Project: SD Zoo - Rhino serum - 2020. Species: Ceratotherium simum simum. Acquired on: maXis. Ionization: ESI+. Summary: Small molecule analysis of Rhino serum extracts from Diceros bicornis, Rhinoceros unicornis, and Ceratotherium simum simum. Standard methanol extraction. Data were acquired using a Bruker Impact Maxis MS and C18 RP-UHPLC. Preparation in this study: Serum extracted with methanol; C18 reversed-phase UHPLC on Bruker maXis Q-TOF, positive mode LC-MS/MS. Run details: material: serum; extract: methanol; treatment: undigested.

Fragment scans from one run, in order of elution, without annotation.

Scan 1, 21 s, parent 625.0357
623.0317|19% 622.0288|100% 540.0063|13% 477.9900|5%

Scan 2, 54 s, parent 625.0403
623.0313|19% 622.0289|100% 540.0060|12% 477.9900|5%

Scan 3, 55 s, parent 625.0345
623.0323|19% 622.0290|100% 540.0064|13% 477.9888|5%

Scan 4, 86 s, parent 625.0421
623.0317|19% 622.0289|100% 558.0178|4% 540.0056|14% 477.9903|5%

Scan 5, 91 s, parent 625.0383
623.0314|19% 622.0286|100% 540.0060|12% 477.9884|5%

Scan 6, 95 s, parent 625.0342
623.0310|18% 622.0286|100% 558.0156|4% 540.0061|12% 477.9886|5%

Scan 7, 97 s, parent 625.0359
623.0317|18% 622.0286|100% 540.0059|12% 477.9896|5%

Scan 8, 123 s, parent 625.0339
623.0319|19% 622.0283|100% 540.0058|13% 477.9889|4%

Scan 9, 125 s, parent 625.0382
623.0309|19% 622.0284|100% 540.0067|13% 477.9879|4%

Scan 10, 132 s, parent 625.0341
623.0324|20% 622.0293|100% 540.0058|12% 477.9890|5%

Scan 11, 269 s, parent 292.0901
292.0904|79% 260.1157|11% 259.1152|8% 202.1055|8% 164.0365|19% 163.0319|100% 160.0204|6% 131.0633|5%
130.0641|23% 128.0515|6% 102.0930|7%

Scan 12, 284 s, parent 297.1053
237.1097|11% 214.0728|5% 179.1086|5% 166.0471|16% 165.0476|100% 133.1003|6% 105.0713|11% 98.9828|5%

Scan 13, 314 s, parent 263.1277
263.1286|100% 249.1092|7% 248.1056|37% 247.0966|20% 121.0659|5%

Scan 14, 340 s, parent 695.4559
695.4552|100% 437.1904|7% 123.0420|4%

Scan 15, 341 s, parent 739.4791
739.4810|100% 437.2009|9% 398.2418|11% 295.1482|5% 237.1154|5%

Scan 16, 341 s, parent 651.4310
651.4317|100% 437.1963|5% 205.1301|5% 181.0851|4% 157.0184|4%

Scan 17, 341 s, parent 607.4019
607.4001|100% 209.0747|3% 207.0948|3% 197.0808|4% 193.0831|4% 179.0699|3%

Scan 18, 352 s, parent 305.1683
305.1682|28% 167.0451|4% 166.0517|8% 165.0470|100% 164.0401|80% 163.0317|6% 132.0672|4%

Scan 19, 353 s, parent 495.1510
493.3380|5% 453.1543|5% 438.1985|31% 437.1927|100% 237.1077|7% 223.0977|5% 177.1250|6% 161.0129|5%
143.0024|5% 123.0430|5% 98.9796|5%

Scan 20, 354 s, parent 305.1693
305.1665|44% 303.3122|9% 167.0470|6% 166.0464|8% 165.0474|100% 164.0401|97% 163.0311|8% 133.0760|5%

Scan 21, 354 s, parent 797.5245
797.5233|89% 439.2003|10% 438.1970|20% 437.1934|100% 385.1781|6% 255.1202|5%

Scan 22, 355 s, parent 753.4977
753.4971|100% 438.1994|16% 437.1914|56% 269.1360|3% 197.0771|4%

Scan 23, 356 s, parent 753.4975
753.4961|100% 453.1738|2% 438.1983|9% 437.1940|47% 341.1621|3%

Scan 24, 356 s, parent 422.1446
422.1428|65% 363.1748|4% 293.0864|6% 291.0782|15% 290.0735|100% 262.1196|13% 237.1045|5% 236.1144|7%
235.1118|33% 165.0522|4%

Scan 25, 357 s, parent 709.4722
709.4721|100% 438.1971|4% 437.1937|24% 295.1481|3% 137.0589|3%

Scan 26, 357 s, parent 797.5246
797.5237|100% 438.1993|10% 437.1944|50% 309.1632|3% 282.1218|4% 123.0430|3%

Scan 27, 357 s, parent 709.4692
709.4709|100% 438.2018|5% 437.1914|13% 235.1334|2%

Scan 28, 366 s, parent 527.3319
527.3308|100% 525.3119|5% 195.0974|5% 178.0958|6% 137.0577|6% 133.0839|5%

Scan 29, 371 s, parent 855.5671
855.5642|100% 339.1758|3% 237.1110|3% 95.0863|3%

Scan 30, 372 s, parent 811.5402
811.5410|100% 291.0876|2%

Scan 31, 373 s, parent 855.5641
855.5676|100% 293.1401|3%

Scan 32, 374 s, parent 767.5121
767.5123|100% 765.5081|2% 164.9221|2%

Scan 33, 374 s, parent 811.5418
811.5389|100%

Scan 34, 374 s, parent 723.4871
723.4879|100% 723.4125|3%

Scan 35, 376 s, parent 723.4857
723.4877|100% 181.0775|2%

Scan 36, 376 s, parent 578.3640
578.3643|100% 576.3550|3% 575.3713|7% 133.0869|3% 123.0818|3% 89.0581|5%

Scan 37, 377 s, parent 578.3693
578.3633|100% 223.0992|3% 133.0858|4% 123.0427|3% 89.0606|4%

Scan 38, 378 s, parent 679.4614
679.4591|100%

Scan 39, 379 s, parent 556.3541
556.3516|100% 553.8354|4% 553.3453|2% 279.1538|3% 251.0888|2% 237.1130|3% 181.0857|5% 159.1340|3%
89.0634|5%

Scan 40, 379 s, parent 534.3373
534.3383|100% 531.3246|6% 177.1113|4% 147.0984|4% 133.0861|6% 89.0625|6%

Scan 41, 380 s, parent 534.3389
534.3386|100% 531.8273|3% 531.3267|4% 181.0838|2% 151.0750|3% 101.0620|3% 89.0596|8%

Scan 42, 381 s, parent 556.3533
556.3509|100% 553.3387|5% 351.1622|3% 325.1555|3% 317.2124|4% 211.0931|5% 181.0849|8% 133.0902|6%
123.0417|3% 95.0859|3% 89.0611|4% 87.0457|4%

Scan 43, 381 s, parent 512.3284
512.3235|100% 509.8145|4% 383.2459|3% 261.1074|3% 251.0926|3% 181.0796|4% 133.0864|8% 89.0584|5%

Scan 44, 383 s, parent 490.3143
490.3130|100% 473.3240|5% 357.1485|4% 197.0761|4% 89.0618|7%

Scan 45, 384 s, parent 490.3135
490.3115|100% 487.8012|6% 487.3010|6% 279.0899|5% 139.0696|7%

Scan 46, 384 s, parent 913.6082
913.6115|100% 195.1015|3%

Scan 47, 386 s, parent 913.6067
913.6094|100% 123.0414|5%

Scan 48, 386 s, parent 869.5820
869.5795|100% 869.4620|3%

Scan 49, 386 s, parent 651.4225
651.4136|100% 649.4261|3% 359.1494|3% 237.1073|3% 177.1100|3% 133.0843|4% 101.0975|3%

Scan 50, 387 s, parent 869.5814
869.5825|100% 867.4974|2% 251.1241|2% 195.0994|2%

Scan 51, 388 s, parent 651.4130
651.4124|100% 648.4066|4% 145.1229|3% 133.0834|3% 89.0594|4%

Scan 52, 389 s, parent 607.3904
607.3847|100% 605.3685|3% 604.8715|4% 604.3806|4% 311.1498|2% 209.0780|2% 133.0863|4% 123.0408|2%
101.0994|2% 89.0593|5% 85.0668|2%

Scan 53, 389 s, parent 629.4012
629.3984|100% 626.4005|2% 245.1291|2% 237.1143|3% 209.0734|2% 191.1058|3% 147.1008|2% 137.0586|2%
133.0863|4% 124.0836|2% 89.0574|2%

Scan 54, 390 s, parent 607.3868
607.3846|100% 604.3784|4% 253.1146|2% 159.1389|2% 133.0853|2% 89.0610|5%

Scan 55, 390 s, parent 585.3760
585.3721|100% 582.8627|3% 582.3631|2% 558.0227|2% 357.1557|3% 146.1244|2% 133.0852|6% 89.0587|3%

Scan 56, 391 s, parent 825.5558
825.5562|100% 822.6224|2%

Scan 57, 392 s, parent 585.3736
585.3718|100% 582.3593|4% 311.1416|2% 237.1104|2% 223.0917|2% 133.0857|3% 89.0605|4%

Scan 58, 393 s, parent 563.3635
563.3574|100% 560.3423|5% 503.3167|2% 335.1440|2% 267.1175|2% 147.1001|2% 133.0855|6% 89.0607|4%

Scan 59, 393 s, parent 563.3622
563.3579|100% 560.8622|2% 560.3554|2% 335.1148|2% 245.0697|2% 211.0958|2% 139.0056|2% 89.0610|3%

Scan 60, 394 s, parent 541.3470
541.3438|100% 539.2711|3% 538.8397|3% 538.3393|2% 311.1446|2% 267.1237|2% 237.1081|3% 197.0811|3%
195.1009|3% 103.0754|3% 89.0590|4%
